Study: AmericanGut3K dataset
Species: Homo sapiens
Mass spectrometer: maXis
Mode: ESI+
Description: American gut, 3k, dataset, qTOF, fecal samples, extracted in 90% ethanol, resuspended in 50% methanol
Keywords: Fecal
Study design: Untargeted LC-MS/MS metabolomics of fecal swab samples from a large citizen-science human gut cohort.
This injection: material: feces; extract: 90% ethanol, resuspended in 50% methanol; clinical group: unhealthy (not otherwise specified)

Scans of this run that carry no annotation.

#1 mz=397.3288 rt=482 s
87.0452:39 136.1082:44 165.1620:46 197.1539:46 211.0727:43 229.1558:48 299.1664:50 397.3275:999

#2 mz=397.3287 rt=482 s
121.1019:53 132.1033:53 175.0124:55 177.1624:51 195.9469:41 217.1227:57 251.2309:59 261.2495:51 321.8186:53 378.2645:43 395.2227:37 395.2852:74 397.3289:999

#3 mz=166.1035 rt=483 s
120.0810:74 121.0723:99 124.0884:999 160.2077:64

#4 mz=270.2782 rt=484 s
95.0795:59 230.1292:59 251.2063:101 270.2808:999

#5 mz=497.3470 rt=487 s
98.9852:52 121.0121:42 125.1300:47 179.1768:61 241.1923:38 278.2836:38 284.8024:40 295.2811:35 346.8183:40 381.3756:42 439.3343:36 477.4185:52 480.3458:45 494.4545:54 494.5630:94 495.4005:104 495.8388:36 497.3429:999

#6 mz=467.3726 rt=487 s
133.0838:57 177.1049:39 192.1045:39 198.1115:57 208.1117:37 237.1880:37 239.1302:46 263.1725:46 286.8116:46 332.9841:48 425.1759:46 438.3360:48 446.3573:39 464.3489:69 465.1805:41 465.3122:69 465.3646:61 467.3683:999

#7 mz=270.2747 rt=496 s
84.0814:34 85.0977:26 95.0816:32 97.0988:40 121.1013:35 123.1157:26 184.1080:24 235.1747:29 252.1962:69 270.2781:999

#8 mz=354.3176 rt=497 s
88.0757:83 95.0141:83 96.0875:91 99.1188:81 107.0521:54 164.0835:61 166.1710:59 166.9879:66 184.0692:76 313.2883:118 314.3097:127 324.3289:59 331.3016:999 332.3040:61 345.8688:61 349.3208:61 352.3662:66 354.3164:287

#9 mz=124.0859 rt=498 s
83.0585:13 84.0596:20 124.0861:999

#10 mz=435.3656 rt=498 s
89.0604:128 98.9833:999 116.9880:91 172.0431:78 180.9812:57 182.9595:57 197.0206:57 217.2014:99 236.2373:107 249.0060:63 252.2811:99 253.2141:68 264.2721:57 267.1682:78 281.0996:63 312.2876:57 433.2901:209 433.3885:89

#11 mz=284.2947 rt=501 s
83.0840:85 133.0854:74 156.1795:83 175.0322:65 242.1470:57 284.2966:999

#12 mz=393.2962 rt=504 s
88.0482:85 109.0886:62 109.1016:56 113.0618:39 149.0237:463 157.0634:52 167.0332:41 222.9465:46 302.0708:64 391.2503:75 393.3016:999

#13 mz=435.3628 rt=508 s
90.0568:72 98.9836:999 160.0782:75 194.9931:97 195.1178:81 197.0061:66 198.9893:54 209.1535:78 214.0124:85 214.9851:54 246.9975:69 248.9971:87 267.0690:60 281.1056:66 283.2528:72 291.2703:109 433.2882:220 433.3790:100

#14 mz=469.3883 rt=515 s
116.9948:35 183.1194:34 238.2543:35 239.1391:35 250.2547:368 251.2473:56 264.2522:43 268.2650:95 283.2518:44 284.8113:58 364.1963:37 430.3732:38 450.4356:179 451.4258:102 451.4648:44 466.5252:51 467.3412:56 469.3860:999

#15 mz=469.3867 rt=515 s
183.2106:19 250.2534:351 251.2558:118 264.2634:40 327.6805:18 328.3347:21 351.9756:19 423.3370:18 433.4219:29 450.4324:341 451.4269:112 452.4430:23 466.5037:24 466.5396:48 467.2259:23 467.2626:34 467.3214:25 469.3855:999

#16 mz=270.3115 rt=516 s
121.1001:57 207.9415:104 230.2601:63 231.1232:55 240.2686:55 270.3141:999

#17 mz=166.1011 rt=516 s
84.0453:85 122.0852:121 124.0853:999 124.9597:77 142.9679:85 145.0739:85 149.0545:68

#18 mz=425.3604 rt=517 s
86.0954:81 117.0904:52 132.1016:144 133.0991:34 155.0099:31 157.1259:45 158.1069:39 203.1087:52 319.2902:41 363.1919:33 383.1366:53 385.2899:47 411.3607:27 425.3605:999

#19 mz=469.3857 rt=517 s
155.1391:58 250.2552:360 251.2583:99 264.2713:107 265.1635:49 268.2642:130 270.2428:155 271.2208:70 279.2805:54 284.1889:58 432.4228:63 433.4210:63 450.4281:302 451.4317:200 466.5263:56 467.3293:54 467.5395:60 469.3832:999

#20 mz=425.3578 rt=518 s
159.1471:71 183.9833:83 203.1406:77 210.1842:59 238.9086:52 256.2840:59 294.2183:49 340.8364:59 350.2201:49 381.3150:96 407.3351:74 422.3747:74 423.1958:68 423.3468:96 425.3570:999

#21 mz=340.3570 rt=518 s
79.0531:21 85.0662:14 88.0772:46 111.0811:15 114.1296:16 143.0876:17 149.1302:21 156.1404:18 170.1608:14 213.1991:14 226.2181:18 254.2790:15 276.9169:14 296.1519:18 321.3125:39 338.0962:18 338.3391:104 340.3599:999

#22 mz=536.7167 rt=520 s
81.0296:318 108.0847:242 117.0897:622 175.1318:259 185.1552:138 186.1224:315 204.1600:131 215.1444:249 233.1748:287 264.2645:325 282.2825:999 286.0155:138 291.2182:187 302.2040:135 371.2278:142 521.5021:169 533.4360:135 534.4777:156

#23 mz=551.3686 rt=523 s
81.0303:248 129.0903:232 171.1140:272 185.1504:224 271.2628:280 282.2903:647 296.2598:312 322.2449:240 339.3258:999 363.1765:280 409.9376:264 445.3768:208 467.8228:208 469.3290:200 532.5450:240 534.4321:272 548.4446:224 551.3685:799

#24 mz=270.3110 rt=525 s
124.0736:612 184.1076:677 209.1007:645 210.2140:709 214.0991:806 230.1410:516 235.2001:999

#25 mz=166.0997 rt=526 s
85.0409:65 124.0633:43 124.0857:988 125.0717:50 125.0869:54 148.0897:130 166.0975:999

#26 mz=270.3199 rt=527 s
114.0536:542 125.1013:999 182.0548:713 184.8877:628 194.1665:542 208.1108:514 211.1509:656 230.1392:571 233.2215:913

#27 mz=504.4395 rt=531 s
111.0420:45 124.0838:33 173.0330:27 174.0621:22 175.0221:26 231.2084:22 240.1357:31 249.0726:29 283.2714:47 314.2851:32 443.4343:27 454.4871:39 457.2742:47 457.3030:43 485.3576:28 488.4425:31 502.3054:70 504.4425:999

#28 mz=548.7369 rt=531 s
99.0773:129 101.1100:119 108.0873:193 115.0752:141 117.0903:999 137.1057:167 146.1104:443 175.1345:639 233.1597:154 233.1797:138 262.2100:119 280.2597:119 282.2776:283 296.2706:148 310.2874:109 427.3677:125 545.8816:254 546.3759:132

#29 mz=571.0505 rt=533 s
82.0727:119 117.0920:119 140.9588:144 158.9720:137 186.1244:207 233.1763:123 264.2666:266 265.2766:130 280.1750:112 282.2791:133 299.3077:133 411.0490:119 533.5046:112 552.5020:242 553.4955:186 554.3751:123 568.3397:116 571.0500:999

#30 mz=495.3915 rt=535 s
85.0993:83 98.9830:999 116.9953:125 133.0914:70 169.1958:55 226.2531:56 231.2106:48 245.8489:46 267.1713:242 284.8138:74 435.2873:46 435.3633:388 436.3608:106 437.3639:46 453.3362:71 457.3432:149 476.4439:46 493.4872:54

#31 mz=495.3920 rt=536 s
98.9842:999 109.0740:33 109.1020:38 116.9941:62 155.0092:32 187.1489:31 248.1357:43 267.1712:312 285.7215:33 391.1740:51 395.1689:41 435.3589:179 436.3584:126 457.3431:111 458.3465:48 477.3027:32 492.0621:43 493.5429:61

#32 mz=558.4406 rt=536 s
87.0444:48 98.9842:154 115.0701:58 117.0920:147 124.0867:999 125.0874:127 126.0684:69 157.1028:53 175.1310:149 195.1517:68 215.1302:68 224.1661:101 264.2714:48 390.1745:50 447.2935:56 537.5140:51 541.4158:50 555.3894:51

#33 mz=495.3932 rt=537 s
87.0440:24 98.9838:999 116.9906:54 178.1000:27 188.1407:25 193.8101:22 215.1419:23 265.2746:22 267.1726:150 289.1573:27 432.7244:30 435.3558:144 436.3669:96 457.1824:42 457.3448:87 477.4408:21 478.0332:32 493.5238:28

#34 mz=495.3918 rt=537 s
87.0433:22 98.9831:999 99.0421:20 116.9933:108 117.0712:24 176.1400:23 189.0876:22 223.1496:24 231.1455:23 231.1734:27 264.2659:30 267.1745:177 268.1820:34 435.3615:172 436.3656:59 457.3480:98 477.4328:24 478.4657:26

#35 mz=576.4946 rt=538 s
81.0291:97 99.0951:56 117.0907:188 175.1288:247 186.1324:55 221.1564:52 233.1708:108 244.1793:68 273.1879:67 291.2183:113 371.2542:65 487.3165:63 514.7928:53 562.5282:57 573.5140:149 574.4201:83 574.9120:115 576.5014:999

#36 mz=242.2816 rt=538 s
85.1006:104 157.0125:32 158.0501:24 181.1987:30 182.1936:31 184.8826:22 185.0710:29 197.1175:26 202.1349:30 240.2292:29 242.2845:999

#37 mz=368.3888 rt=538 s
76.9035:135 100.0695:97 120.0776:68 121.1024:55 157.1435:77 166.1600:77 170.1070:74 199.9138:84 200.1976:90 201.1277:74 226.2142:68 312.0925:77 350.3273:113 352.3301:103 355.0706:68 366.3747:148 368.3938:999

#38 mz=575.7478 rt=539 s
108.0820:243 117.0902:999 137.1064:208 138.1047:227 139.1155:161 146.1132:247 157.1040:247 175.1327:552 186.1253:427 215.1462:329 233.1753:540 244.1621:235 302.2056:259 352.2530:184 560.4990:168 573.3599:259 573.5092:243 573.5893:200

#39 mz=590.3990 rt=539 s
115.0726:166 117.0911:283 150.0903:95 155.0801:92 175.1304:103 186.1266:122 233.1732:90 282.2912:95 310.3080:230 311.2098:95 330.2078:108 351.2265:153 572.2832:106 587.4005:127 587.5548:85 588.5034:116 588.8839:82 590.3972:999

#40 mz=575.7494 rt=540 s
81.0294:259 87.0428:219 98.9826:146 99.0787:228 117.0920:999 157.0985:210 175.1278:369 186.1296:207 215.1450:253 216.1496:140 224.1732:134 233.1750:749 234.1768:171 273.1872:146 563.3799:216 573.3595:222 573.4177:177 573.5068:152

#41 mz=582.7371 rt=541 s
81.0299:295 99.0800:193 117.0901:999 154.0883:179 175.1357:398 186.1224:521 233.1761:216 248.1628:163 267.1720:252 273.1891:299 280.2680:186 487.3130:186 562.5190:388 563.5211:481 564.5143:176 579.4216:166 579.5530:186 580.2585:212

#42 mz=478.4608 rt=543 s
90.9745:22 98.9836:999 116.9921:36 237.0883:22 267.1700:114 278.2873:28 364.1739:20 431.3539:48 435.3598:99 436.3627:43 466.8826:23 478.4572:41

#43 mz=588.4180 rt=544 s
81.0290:613 98.9823:320 117.0916:594 124.0068:330 175.1326:443 186.1268:358 195.1452:320 215.1382:358 229.8210:434 244.1704:471 256.1562:377 267.1768:584 293.2037:471 310.3162:330 429.2888:405 505.3377:490 558.0185:631 586.0611:999

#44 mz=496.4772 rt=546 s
98.9839:999 116.9964:48 250.2518:235 264.2669:63 266.2431:40 266.2833:70 267.1730:83 268.2716:87 278.2860:295 296.3018:108 435.3682:237 436.3596:53 457.3427:216 460.4508:73 478.4596:354 479.4770:74 494.5663:278 496.4797:48

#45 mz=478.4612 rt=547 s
86.0985:33 87.0456:32 95.0831:28 97.9160:28 98.9831:999 116.9972:42 251.2596:30 267.1699:128 278.2858:50 329.1652:48 388.0894:34 401.1307:30 431.3523:97 435.3656:195 436.3675:46 467.8580:30 476.4090:47 478.4612:110

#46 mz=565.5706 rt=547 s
101.0916:88 117.0904:109 126.0641:86 133.0821:122 137.1031:88 175.1335:135 224.0363:88 233.1666:174 264.2706:315 281.2936:211 282.2807:580 299.3045:221 309.3182:112 310.3118:624 311.3142:101 328.3362:96 562.3194:88 565.5672:999

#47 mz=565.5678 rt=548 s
108.0888:188 117.0862:126 162.1070:90 175.1338:246 204.1512:124 233.1747:142 281.2929:200 282.2794:719 283.2821:272 299.3094:120 300.3113:98 309.3278:132 310.3111:640 327.3378:200 546.5224:102 562.5329:208 563.3773:196 565.5700:999

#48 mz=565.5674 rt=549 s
108.0848:60 117.0904:75 118.0935:63 137.1041:37 175.1319:67 214.1294:36 233.1717:37 281.2950:47 282.2799:450 283.2864:159 309.3243:63 310.3134:453 311.3138:120 327.3359:154 550.5105:55 563.3675:39 563.4261:37 565.5699:999

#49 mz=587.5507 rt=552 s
100.0872:61 115.0769:87 117.0910:128 118.0931:105 146.1136:139 165.1012:54 175.1310:244 197.2029:56 204.1493:75 233.1893:54 299.1477:70 400.2643:57 428.1627:51 455.8343:57 544.3815:56 585.5703:74 586.0427:180 587.5538:999

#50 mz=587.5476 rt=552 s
108.0853:24 115.0762:36 117.0918:144 131.0971:25 137.1075:29 146.1109:40 155.0797:25 157.1185:44 166.1223:26 175.1344:97 233.1741:83 262.2050:30 264.2655:33 267.8495:24 309.2300:33 558.0248:46 586.0449:43 587.5490:999

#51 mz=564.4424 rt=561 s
281.2960:209 282.2793:932 283.2845:191 299.3047:143 300.3097:29 309.3283:129 310.3101:999 311.3159:189 327.3364:161 328.3387:65 561.3310:63

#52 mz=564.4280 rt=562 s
281.2942:140 282.2787:999 283.2819:151 284.2863:29 299.3043:229 300.3046:30 309.3276:155 310.3122:992 311.3168:249 312.3177:22 327.3358:144 328.3519:45 561.3329:60 561.5172:27 562.3251:49 564.4314:252

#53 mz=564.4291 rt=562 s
264.2683:29 281.2971:172 282.2808:903 283.2829:192 299.3044:182 309.3254:191 310.3112:999 311.3141:166 312.3246:26 327.3017:23 327.3365:128 328.3426:26 373.2578:20 561.3276:107 561.3903:24 562.3225:44 564.4266:189

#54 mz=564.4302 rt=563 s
126.0658:35 264.2668:31 281.2942:172 282.2401:33 282.2801:999 283.2840:205 299.3087:219 309.3285:213 310.3113:779 311.3124:155 327.3365:61 328.3453:36 329.3416:31 561.3248:139 561.3922:60 562.3289:49 562.3867:31 564.4285:361

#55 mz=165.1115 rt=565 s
83.0589:59 124.0860:999 124.1133:42 125.0870:153 149.1078:44 165.1113:989

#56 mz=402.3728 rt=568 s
121.1051:114 133.1026:78 135.1202:143 140.1089:137 170.0254:104 190.0656:150 205.0995:75 207.1962:78 239.0602:75 310.3442:98 312.2691:130 318.3548:94 345.3181:85 369.3561:117 400.2628:81 400.3109:124 400.3498:75 402.3694:999

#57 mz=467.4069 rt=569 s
107.9614:36 132.9831:34 177.1076:33 187.1269:77 226.0564:52 271.1605:45 302.8229:34 316.6738:61 347.1950:34 384.7279:33 388.1154:33 421.3456:78 427.9891:38 465.0607:36 465.2266:69 465.2770:58 465.4503:44 467.4093:999

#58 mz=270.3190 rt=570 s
85.0996:80 147.0150:24 149.0828:31 213.1392:25 226.2571:23 227.1135:31 254.1385:36 270.3158:999

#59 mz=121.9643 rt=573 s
95.0623:160 106.0636:176 121.9661:999

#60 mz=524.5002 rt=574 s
90.9760:71 190.9033:406 252.2649:122 264.2682:999 265.2477:94 265.2736:241 278.2836:330 279.2795:88 282.2563:94 296.3023:71 299.1267:77 358.1595:73 483.5659:71 506.4936:707 507.4946:377 522.4419:122 522.5039:108 522.5963:267

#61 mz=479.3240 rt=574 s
80.9466:66 98.9831:483 111.1151:82 125.1339:89 150.1392:66 195.1188:72 206.1160:61 220.0432:87 220.1369:66 225.1660:72 267.1730:95 310.7093:100 311.1276:174 431.3727:72 434.3192:64 445.4332:61 449.3549:64 479.3251:999

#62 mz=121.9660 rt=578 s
117.9076:125 118.9392:62 121.9656:999

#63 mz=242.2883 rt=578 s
85.1000:131 175.0296:18 230.2473:57 242.2850:999

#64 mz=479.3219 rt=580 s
98.9832:290 124.9389:62 140.0760:34 140.9002:34 151.0738:41 162.9954:33 194.1174:39 247.1117:34 252.2742:40 268.2676:33 282.2818:33 311.1421:46 379.0679:37 436.3637:50 452.2291:41 465.3757:33 477.4187:43 479.3220:999

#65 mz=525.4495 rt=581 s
98.9825:30 209.9173:40 250.2523:337 264.2685:202 265.2724:57 268.2636:79 278.2815:25 283.2795:26 296.2959:26 306.3186:27 488.4804:40 506.4915:382 507.4970:283 508.4879:29 522.6003:59 523.3171:28 523.4402:38 525.4476:999

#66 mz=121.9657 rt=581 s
83.0586:70 121.9664:999

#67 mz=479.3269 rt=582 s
82.0659:37 89.0583:34 98.9839:191 116.9961:38 121.0651:34 124.9371:56 133.0853:34 140.0632:27 145.0955:39 151.1490:43 198.0879:32 208.0555:35 256.2460:34 311.1338:67 431.3561:44 435.3610:50 477.3823:35 479.3254:999

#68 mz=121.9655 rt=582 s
121.0732:65 121.9654:999 122.0663:76 122.0973:59

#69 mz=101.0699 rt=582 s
100.0753:146 100.1098:35 101.0704:999

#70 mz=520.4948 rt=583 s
84.0422:285 85.1012:449 117.0904:469 159.1389:275 175.1319:255 186.1322:265 254.2897:398 307.0837:285 311.3305:703 342.1093:357 347.1689:265 479.2881:367 479.3356:479 480.3145:398 503.4721:999 517.3060:306 518.3516:387 520.4958:296

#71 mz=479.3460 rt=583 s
95.0863:141 98.9861:999 107.9686:116 173.1535:131 190.2406:199 191.0082:199 224.0709:107 226.9518:141 247.8023:112 257.2665:107 282.3085:189 369.8512:121 419.2382:204 431.3583:180 432.3527:112 435.3750:112 476.4890:165 477.2785:102

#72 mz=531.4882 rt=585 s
90.9750:480 146.9095:480 147.1190:293 165.0680:293 222.9803:320 226.9503:839 264.2728:533 302.2837:386 319.3079:293 405.0911:293 411.1897:306 435.3674:293 446.2512:320 492.0170:280 528.2946:453 528.4585:999 529.3706:373 529.5413:640

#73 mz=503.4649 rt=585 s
85.0991:319 127.1479:361 133.0898:235 168.0359:327 169.1991:621 186.9121:252 253.1401:294 253.2791:218 266.1249:218 270.1648:252 284.8112:235 302.1556:361 311.0039:302 311.3330:411 357.1920:302 457.2754:403 458.2882:277 501.3376:999

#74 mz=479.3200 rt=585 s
98.9670:35 98.9837:274 124.0441:43 124.9371:72 133.9970:35 156.0068:31 199.1677:39 219.1372:35 232.1276:35 311.1346:163 313.8473:61 361.1638:37 419.1771:47 431.3286:40 435.3617:93 465.3711:35 477.3793:43 479.3215:999
